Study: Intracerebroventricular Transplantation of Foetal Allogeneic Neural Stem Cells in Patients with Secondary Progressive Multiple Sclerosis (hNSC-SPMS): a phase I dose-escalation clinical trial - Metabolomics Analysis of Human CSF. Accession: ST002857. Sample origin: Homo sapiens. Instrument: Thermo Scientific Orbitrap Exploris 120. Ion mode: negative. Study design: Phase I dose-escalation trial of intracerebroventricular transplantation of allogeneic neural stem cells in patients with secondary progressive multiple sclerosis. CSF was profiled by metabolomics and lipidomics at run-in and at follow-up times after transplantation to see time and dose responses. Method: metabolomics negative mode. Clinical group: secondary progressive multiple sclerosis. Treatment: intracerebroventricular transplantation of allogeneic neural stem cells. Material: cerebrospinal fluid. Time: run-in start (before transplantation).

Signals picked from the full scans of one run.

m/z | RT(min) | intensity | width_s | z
623.923 | 0.77 | 2.9e5 | 6 | -
769.881 | 0.77 | 2.9e5 | 3 | -
558.455 | 0.77 | 2.6e5 | 6 | -
724.886 | 0.77 | 1.8e5 | 2 | -
532.955 | 0.77 | 1.7e5 | 5 | -
700.954 | 0.78 | 7.6e5 | 6 | -
589.930 | 0.78 | 4.8e5 | 6 | -
599.457 | 0.78 | 4.1e5 | 5 | -
749.945 | 0.78 | 2.3e5 | 4 | -
631.433 | 0.78 | 2.3e5 | 5 | -
624.931 | 0.78 | 2.2e5 | 8 | -
888.893 | 0.78 | 1.7e5 | 3 | -
654.893 | 0.78 | 1.7e5 | 5 | -
420.933 | 0.78 | 1.7e5 | 2 | -
785.885 | 0.78 | 1.6e5 | 2 | -
628.955 | 0.78 | 1.4e5 | 3 | -
704.919 | 0.78 | 1.3e6 | 6 | -
504.971 | 0.78 | 6.1e5 | 6 | -
741.955 | 0.78 | 4.6e5 | 6 | -
528.932 | 0.78 | 4.3e5 | 6 | -
585.936 | 0.78 | 3.8e5 | 4 | -
673.950 | 0.78 | 3.6e5 | 6 | 2
669.479 | 0.78 | 3.0e5 | 6 | -
577.921 | 0.78 | 2.3e5 | 6 | -
787.424 | 0.78 | 2.3e5 | 5 | -
828.425 | 0.78 | 1.8e5 | 4 | -
607.974 | 0.78 | 1.8e5 | 2 | -
900.902 | 0.78 | 1.7e5 | 2 | -
826.887 | 0.78 | 1.6e5 | 2 | -
897.947 | 0.78 | 1.6e5 | 1 | -
185.043 | 0.78 | 1.5e5 | 3 | -
668.441 | 0.78 | 1.4e5 | 2 | -
553.037 | 0.78 | 1.3e5 | 3 | -
686.432 | 0.78 | 1.3e5 | 3 | -
892.886 | 0.78 | 5.1e5 | 6 | -
642.912 | 0.78 | 3.6e5 | 6 | -
660.932 | 0.78 | 3.0e5 | 3 | -
761.923 | 0.78 | 2.9e5 | 5 | -
847.920 | 0.78 | 2.8e5 | 3 | -
779.914 | 0.78 | 2.8e5 | 6 | -
717.907 | 0.78 | 2.7e5 | 3 | -
537.449 | 0.78 | 2.2e5 | 3 | -
904.868 | 0.78 | 1.9e5 | 2 | -
676.905 | 0.78 | 1.8e5 | 2 | -
606.999 | 0.78 | 1.7e5 | 5 | -
635.904 | 0.78 | 1.6e5 | 2 | -
758.403 | 0.78 | 1.5e5 | 2 | 2
316.984 | 0.78 | 1.2e5 | 3 | -
556.915 | 0.78 | 1.2e5 | 2 | -
643.982 | 0.78 | 1.2e5 | 2 | -
786.922 | 0.79 | 1.2e6 | 6 | 1
685.931 | 0.79 | 4.9e5 | 5 | -
798.903 | 0.79 | 3.8e5 | 5 | -
714.952 | 0.79 | 3.6e5 | 7 | -
451.983 | 0.79 | 3.0e5 | 8 | -
880.906 | 0.79 | 2.9e5 | 5 | -
772.906 | 0.79 | 2.8e5 | 7 | -
494.995 | 0.79 | 2.1e5 | 8 | -
770.948 | 0.79 | 2.0e5 | 2 | -
597.917 | 0.79 | 1.9e5 | 3 | -
802.925 | 0.79 | 1.9e5 | 4 | -
640.935 | 0.79 | 1.7e5 | 2 | -
330.989 | 0.79 | 1.5e5 | 4 | -
160.038 | 0.79 | 1.1e5 | 4 | -
606.971 | 0.79 | 1.1e6 | 6 | -
868.925 | 0.79 | 8.8e5 | 6 | -
663.918 | 0.79 | 5.6e5 | 6 | 1
227.101 | 0.79 | 3.9e5 | 4 | -
693.946 | 0.79 | 3.3e5 | 6 | -
777.898 | 0.79 | 3.0e5 | 5 | -
835.939 | 0.79 | 2.9e5 | 5 | -
635.991 | 0.79 | 2.7e5 | 2 | -
691.901 | 0.79 | 2.3e5 | 6 | -
933.887 | 0.79 | 1.6e5 | 2 | -
818.870 | 0.79 | 1.6e5 | 3 | -
145.098 | 0.79 | 1.5e5 | 5 | -
836.976 | 0.79 | 1.1e5 | 2 | -
627.976 | 0.80 | 9.6e5 | 6 | -
844.964 | 0.80 | 9.0e5 | 7 | -
485.003 | 0.80 | 8.3e5 | 6 | 1
721.959 | 0.80 | 6.8e5 | 6 | -
567.006 | 0.80 | 5.9e5 | 4 | -
688.973 | 0.80 | 5.8e5 | 6 | -
709.979 | 0.80 | 5.2e5 | 2 | -
594.990 | 0.80 | 4.5e5 | 4 | -
649.009 | 0.80 | 3.9e5 | 2 | -
581.915 | 0.80 | 3.6e5 | 6 | -
628.477 | 0.80 | 3.5e5 | 3 | -
658.000 | 0.80 | 3.4e5 | 8 | -
782.929 | 0.80 | 3.4e5 | 4 | -
803.960 | 0.80 | 3.4e5 | 4 | -
815.943 | 0.80 | 3.3e5 | 6 | -
708.940 | 0.80 | 3.2e5 | 5 | -
741.927 | 0.80 | 3.1e5 | 3 | -
655.959 | 0.80 | 3.1e5 | 5 | -
734.442 | 0.80 | 2.7e5 | 3 | -
856.944 | 0.80 | 2.6e5 | 6 | -
782.958 | 0.80 | 2.3e5 | 6 | -
900.873 | 0.80 | 1.9e5 | 4 | -
903.006 | 0.80 | 1.8e5 | 2 | -
